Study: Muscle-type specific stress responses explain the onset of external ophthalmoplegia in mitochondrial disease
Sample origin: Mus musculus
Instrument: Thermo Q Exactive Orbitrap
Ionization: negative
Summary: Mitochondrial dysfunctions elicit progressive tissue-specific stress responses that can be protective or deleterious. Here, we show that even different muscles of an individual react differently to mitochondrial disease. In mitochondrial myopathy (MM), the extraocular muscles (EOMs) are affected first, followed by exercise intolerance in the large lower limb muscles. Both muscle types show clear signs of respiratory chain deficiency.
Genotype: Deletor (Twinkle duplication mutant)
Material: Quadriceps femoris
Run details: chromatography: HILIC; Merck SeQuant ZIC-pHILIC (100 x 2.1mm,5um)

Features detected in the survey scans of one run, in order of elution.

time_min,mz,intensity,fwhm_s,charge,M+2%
13.11,165.041,3.8e5,18,-,-
13.13,194.947,1.1e6,47,-,-
13.13,292.924,4.4e5,17,-,-
13.17,59.014,2.7e6,20,-,-
13.19,89.023,1.1e6,10,-,-
13.19,60.021,3.7e5,8,-,-
13.23,74.025,2.6e5,14,-,-
13.23,96.961,2.5e5,12,-,-
13.37,176.936,4.2e5,43,-,-
13.37,256.236,2.5e5,10,-,-
13.39,101.025,2.7e5,12,-,-
13.41,74.025,2.9e5,12,-,-
13.43,60.981,6.8e6,4,-,-
13.45,114.056,3.0e5,10,-,-
13.47,143.108,4.8e5,12,-,-
13.51,78.959,6.7e5,32,-,-
13.53,59.997,2.9e5,19,-,-
13.57,135.066,3.1e5,29,-,-
13.59,61.999,4.7e5,24,-,-
13.61,129.020,3.1e5,11,-,-
13.63,101.025,2.9e5,8,-,-
13.65,61.057,5.1e5,15,-,-
13.65,60.955,5.0e5,21,-,-
13.69,59.014,3.1e6,30,-,-
13.69,237.125,2.6e5,14,-,-
13.72,62.013,4.5e5,44,-,-
13.72,191.015,3.1e5,12,-,-
13.74,283.264,4.2e5,32,-,-
13.76,129.056,4.5e5,98,-,-
13.78,60.021,3.7e5,93,-,-
13.80,135.066,2.9e5,12,-,-
13.82,59.014,3.0e6,6,-,-
13.82,85.030,3.3e5,21,-,-
13.90,59.014,2.9e6,8,-,-
13.92,74.025,2.2e5,12,-,-
13.96,131.083,7.6e5,17,-,-
13.98,89.002,4.0e5,72,-,-
14.00,256.236,2.9e5,20,-,-
14.02,116.072,5.3e5,51,-,-
14.04,176.936,3.7e5,23,-,-
